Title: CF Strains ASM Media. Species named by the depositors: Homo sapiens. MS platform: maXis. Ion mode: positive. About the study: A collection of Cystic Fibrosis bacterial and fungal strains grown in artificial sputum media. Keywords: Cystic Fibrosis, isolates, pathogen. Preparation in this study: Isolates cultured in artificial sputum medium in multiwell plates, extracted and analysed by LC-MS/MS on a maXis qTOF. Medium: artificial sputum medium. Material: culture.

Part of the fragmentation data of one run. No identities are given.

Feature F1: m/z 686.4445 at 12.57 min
- 560.4987 : 999
- 561.5029 : 429
- 686.4510 : 229
- 562.4993 : 146
- 288.2105 : 137
- 277.1123 : 133
- 682.7134 : 127
- 85.0967 : 117
- 97.1021 : 114
- 439.7841 : 112
- 683.5569 : 110
- 533.3349 : 108
- 139.1094 : 104
- 95.0833 : 100
- 512.5076 : 100
- 310.1257 : 98
- 549.5048 : 96
- 399.3113 : 94
- 116.0921 : 92
- 264.2340 : 87
- 433.2967 : 87
- 336.3638 : 85
- 683.1497 : 81
- 489.3297 : 79
- 684.6521 : 79
- 203.1289 : 77
- 189.1118 : 75
- 452.2185 : 73
- 589.4359 : 73
- 564.7913 : 71
- 673.7883 : 71
- 684.4557 : 69
- 520.5175 : 65
- 615.4941 : 65
- 359.1776 : 64
- 177.1167 : 62

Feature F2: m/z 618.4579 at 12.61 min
- 560.5005 : 999
- 561.4980 : 230
- 573.3875 : 185
- 80.9495 : 183
- 573.3494 : 163
- 408.2458 : 130
- 540.0027 : 125
- 345.3359 : 120
- 419.0930 : 115
- 123.1196 : 110
- 457.9805 : 106
- 615.1772 : 106
- 216.9199 : 101
- 615.5854 : 101
- 478.9843 : 99
- 615.7542 : 96
- 393.9691 : 94
- 271.1379 : 91
- 507.4742 : 91
- 391.0987 : 89
- 585.5656 : 89
- 488.6868 : 87
- 558.0154 : 87
- 562.5719 : 87
- 610.0259 : 87
- 503.4787 : 86
- 444.3216 : 82
- 311.9551 : 81
- 353.9555 : 79
- 477.9930 : 75
- 475.9855 : 70
- 490.2965 : 70
- 548.5534 : 70
- 616.5864 : 70
- 487.5800 : 69
- 614.5857 : 69

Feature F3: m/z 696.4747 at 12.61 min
- 560.4984 : 999
- 561.5024 : 599
- 694.6350 : 262
- 311.2042 : 142
- 87.0403 : 140
- 455.0287 : 138
- 562.5090 : 138
- 299.2029 : 134
- 591.3473 : 130
- 206.1683 : 128
- 130.1588 : 124
- 292.2159 : 121
- 145.0849 : 119
- 105.0830 : 117
- 577.5079 : 117
- 371.1725 : 111
- 117.0904 : 109
- 563.5163 : 107
- 693.9979 : 107
- 562.3881 : 103
- 297.2907 : 98
- 562.2042 : 94
- 564.7617 : 94
- 359.2107 : 90
- 444.4561 : 88
- 694.4930 : 88
- 311.3024 : 86
- 463.9128 : 86
- 442.2294 : 84
- 555.8123 : 82
- 693.4973 : 82
- 379.2624 : 80
- 204.1354 : 77
- 564.5114 : 77
- 252.2677 : 75
- 348.2158 : 75

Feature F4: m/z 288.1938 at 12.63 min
- 288.1925 : 999
- 175.0624 : 992
- 186.0560 : 960
- 147.0665 : 419
- 146.0620 : 309
- 188.0721 : 269
- 200.0660 : 230
- 187.0585 : 219
- 132.0775 : 170
- 173.0599 : 161
- 156.0819 : 159
- 202.0790 : 157
- 132.0444 : 154
- 148.0690 : 150
- 157.0818 : 150
- 286.1829 : 150
- 286.2422 : 145
- 160.0707 : 143
- 175.0978 : 140
- 97.0744 : 134
- 133.0571 : 134
- 128.0480 : 131
- 177.0768 : 131
- 184.0717 : 129
- 146.0850 : 127
- 172.0885 : 127
- 174.0547 : 127
- 162.9937 : 120
- 171.0678 : 120
- 227.0841 : 120
- 129.0679 : 117
- 148.0860 : 115
- 75.9512 : 113
- 124.0875 : 110
- 176.0673 : 110
- 197.0800 : 104

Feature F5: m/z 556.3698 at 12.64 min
- 553.8408 : 999
- 203.1964 : 940
- 205.1050 : 925
- 281.0464 : 881
- 518.5020 : 867
- 487.3692 : 852
- 286.9893 : 808
- 553.3611 : 808
- 199.1701 : 793
- 507.8412 : 779
- 515.3228 : 779
- 299.3162 : 764
- 349.2031 : 749
- 350.3184 : 749
- 372.1803 : 691
- 145.0992 : 676
- 319.1300 : 676
- 446.4655 : 676
- 175.0294 : 661
- 314.3364 : 632
- 277.0815 : 617
- 315.2993 : 617
- 498.3932 : 617
- 554.8518 : 602
- 448.7324 : 573
- 511.4222 : 573
- 512.4612 : 558
- 524.9018 : 558
- 541.5687 : 558
- 208.1338 : 543
- 429.1346 : 529
- 456.2463 : 529

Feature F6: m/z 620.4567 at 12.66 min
- 560.5007 : 999
- 561.4994 : 717
- 540.0035 : 554
- 413.9816 : 337
- 331.9531 : 321
- 477.9990 : 279
- 391.9802 : 271
- 558.0160 : 271
- 351.0262 : 267
- 573.3557 : 267
- 319.2477 : 252
- 481.9696 : 252
- 452.2306 : 225
- 617.4429 : 225
- 316.7344 : 217
- 534.5423 : 217
- 357.0179 : 209
- 414.9771 : 209
- 577.6609 : 209
- 295.1186 : 205
- 395.2812 : 201
- 475.9790 : 201
- 309.2858 : 197
- 264.2628 : 194
- 559.0278 : 190
- 618.5972 : 190
- 204.9829 : 186
- 82.9430 : 182
- 556.5536 : 182
- 229.9180 : 178
- 273.1320 : 178
- 555.4380 : 178
- 599.3605 : 178
- 602.0060 : 166
- 421.4366 : 159
- 213.1163 : 155

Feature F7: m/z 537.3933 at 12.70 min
- 264.2678 : 999
- 537.3923 : 237
- 282.2776 : 184
- 265.2707 : 168
- 252.2672 : 152
- 283.2849 : 52
- 253.2718 : 38
- 520.5036 : 33
- 256.2563 : 33
- 110.1033 : 21
- 253.3167 : 19
- 236.2345 : 17
- 81.0709 : 16
- 87.0458 : 15
- 82.0676 : 15
- 107.0852 : 14
- 97.1018 : 13
- 77.9968 : 12
- 227.2009 : 12
- 491.4984 : 12
- 97.0215 : 12
- 138.1330 : 12
- 266.1297 : 12
- 336.3658 : 12
- 476.0952 : 12
- 93.0702 : 12
- 205.1960 : 12
- 265.1387 : 12
- 94.0758 : 11
- 222.2009 : 11
- 450.9962 : 11
- 109.1002 : 11
- 235.0275 : 11
- 280.2477 : 11
- 284.3283 : 11
- 311.2915 : 11

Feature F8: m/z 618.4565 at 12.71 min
- 540.0019 : 999
- 561.4936 : 348
- 560.4942 : 331
- 615.5762 : 289
- 455.9828 : 286
- 393.9666 : 258
- 573.3821 : 245
- 351.9684 : 238
- 283.2601 : 224
- 477.9883 : 217
- 341.1886 : 210
- 253.1870 : 207
- 255.2278 : 200
- 342.7472 : 200
- 616.5812 : 193
- 206.9738 : 183
- 268.9947 : 179
- 391.9755 : 176
- 413.9767 : 172
- 577.3541 : 169
- 139.0012 : 165
- 236.9942 : 165
- 277.3362 : 165
- 415.9812 : 158
- 558.0121 : 158
- 573.3487 : 158
- 246.0142 : 152
- 544.0461 : 152
- 240.9676 : 148
- 541.0042 : 138
- 575.3758 : 138
- 616.4493 : 134
- 540.7869 : 127
- 562.2838 : 127
- 605.4141 : 127

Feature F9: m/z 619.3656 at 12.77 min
- 619.3696 : 999
- 616.5917 : 484
- 540.0068 : 315
- 558.0234 : 311
- 247.0916 : 284
- 617.5809 : 264
- 457.9854 : 261
- 477.9859 : 254
- 537.3902 : 244
- 352.3123 : 234
- 329.1079 : 227
- 274.9255 : 217
- 207.1116 : 213
- 353.9560 : 213
- 218.9715 : 210
- 295.0948 : 196
- 413.9865 : 196
- 475.9878 : 196
- 246.9229 : 190
- 322.1918 : 186
- 534.9884 : 183
- 559.0157 : 176
- 209.1678 : 173
- 284.2720 : 173
- 414.9489 : 169
- 289.9452 : 166
- 169.1237 : 163
- 486.3042 : 163
- 573.3640 : 163
- 170.0349 : 156
- 250.1948 : 156
- 559.5074 : 156
- 577.3697 : 156
- 247.0104 : 152
- 580.5073 : 152
- 612.7546 : 152

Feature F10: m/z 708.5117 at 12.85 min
- 607.3898 : 999
- 551.3292 : 675
- 495.2659 : 660
- 663.4539 : 619
- 608.3952 : 564
- 664.4565 : 390
- 552.3326 : 381
- 496.2659 : 363
- 497.2719 : 182
- 553.3497 : 139
- 393.8844 : 118
- 563.5034 : 116
- 552.4083 : 114
- 231.0926 : 112
- 439.2042 : 103
- 614.2330 : 103
- 609.3938 : 102
- 705.4288 : 102
- 706.5144 : 102
- 550.0979 : 96
- 329.1591 : 93
- 384.1494 : 93
- 571.4822 : 91
- 665.4629 : 91
- 440.2016 : 89
- 230.1266 : 85
- 551.5577 : 84
- 663.5522 : 84
- 523.4611 : 82
- 528.4576 : 82
- 539.3940 : 82
- 507.2430 : 80
- 607.4825 : 80
- 324.3334 : 78
- 550.4705 : 78
- 588.6551 : 78

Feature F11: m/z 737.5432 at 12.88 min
- 735.4516 : 999
- 663.4382 : 242
- 575.5126 : 160
- 265.2593 : 133
- 120.9637 : 127
- 164.0065 : 123
- 593.5405 : 115
- 203.1289 : 111
- 597.4861 : 111
- 577.4993 : 101
- 175.1324 : 94
- 552.3230 : 94
- 495.2776 : 90
- 507.7440 : 90
- 576.5085 : 88
- 601.5046 : 88
- 686.4218 : 88
- 607.4133 : 82
- 594.4417 : 80
- 600.5104 : 80
- 647.4767 : 80
- 695.4641 : 78
- 122.8333 : 76
- 616.4859 : 76
- 697.5073 : 76
- 301.1632 : 74
- 667.5178 : 74
- 273.2079 : 72
- 560.4958 : 72
- 552.3604 : 70
- 668.6383 : 70
- 678.4299 : 70
- 184.0761 : 68
- 574.5461 : 66
- 632.3961 : 66
- 671.6281 : 66

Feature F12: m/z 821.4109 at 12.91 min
- 685.4368 : 999
- 686.4368 : 710
- 687.4406 : 149
- 659.9747 : 147
- 87.0461 : 124
- 158.0955 : 116
- 475.3164 : 112
- 157.0599 : 109
- 158.1201 : 109
- 255.1496 : 109
- 313.2915 : 109
- 591.3682 : 109
- 203.1290 : 103
- 184.0749 : 101
- 160.1315 : 85
- 704.4388 : 85
- 705.4627 : 83
- 784.5703 : 80
- 608.3887 : 78
- 663.4416 : 72
- 675.5905 : 72
- 155.1651 : 70
- 806.3736 : 70
- 155.1203 : 68
- 501.1543 : 68
- 818.5784 : 68
- 282.2917 : 66
- 607.4041 : 66
- 685.5316 : 66
- 726.4775 : 66
- 531.2896 : 60
- 776.5563 : 60
- 819.0278 : 60
- 795.5439 : 58
- 341.1935 : 52
- 688.4442 : 49
